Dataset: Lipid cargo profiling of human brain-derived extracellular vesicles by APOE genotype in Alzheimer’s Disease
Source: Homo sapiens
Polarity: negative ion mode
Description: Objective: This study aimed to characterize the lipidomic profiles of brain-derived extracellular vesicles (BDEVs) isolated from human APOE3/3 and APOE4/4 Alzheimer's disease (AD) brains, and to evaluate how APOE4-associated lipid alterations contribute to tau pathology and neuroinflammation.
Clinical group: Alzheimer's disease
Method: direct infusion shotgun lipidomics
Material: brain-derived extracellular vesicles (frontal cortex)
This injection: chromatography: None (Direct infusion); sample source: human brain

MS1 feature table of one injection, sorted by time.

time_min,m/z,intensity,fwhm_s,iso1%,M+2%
3.71,975.837,2.8e4,3,-,-
3.75,826.560,5.7e4,8,-,-
3.76,728.013,9.5e4,3,-,-
3.76,712.488,8.1e4,2,-,-
3.76,745.561,7.9e4,2,-,-
3.76,828.540,5.1e4,2,-,-
3.76,920.946,3.6e4,6,-,-
3.76,559.338,3.5e4,3,-,-
3.77,674.486,1.3e5,3,-,-
3.77,725.998,1.2e5,3,87,-
3.77,738.505,1.2e5,2,67,-
3.77,778.541,1.2e5,3,-,-
3.77,654.561,1.1e5,3,-,-
3.77,806.535,1.0e5,3,-,-
3.77,862.610,1.0e5,4,-,-
3.77,819.537,9.2e4,2,-,-
3.77,807.553,8.9e4,2,-,-
3.77,581.435,8.7e4,3,-,-
3.77,592.363,7.9e4,11,-,-
3.77,804.542,7.4e4,5,-,-
3.77,650.369,6.6e4,4,-,-
3.77,781.538,6.4e4,8,-,-
3.77,560.330,6.0e4,4,-,-
3.77,563.336,5.8e4,4,-,-
3.77,765.528,5.7e4,2,-,-
3.77,821.519,5.5e4,4,-,-
3.77,727.493,5.2e4,3,-,-
3.77,710.953,5.0e4,3,-,-
3.77,866.660,5.0e4,5,-,-
3.77,624.353,4.9e4,3,-,-
3.77,601.324,4.8e4,8,-,-
3.77,565.335,4.7e4,5,-,-
3.77,557.322,4.6e4,3,-,-
3.77,868.537,4.5e4,4,-,-
3.77,588.957,4.4e4,6,-,-
3.77,653.494,4.3e4,2,-,-
3.77,690.947,4.3e4,6,-,-
3.80,862.555,1.1e5,4,-,-
3.80,741.506,8.6e4,10,-,-
3.80,823.567,5.9e4,3,-,-
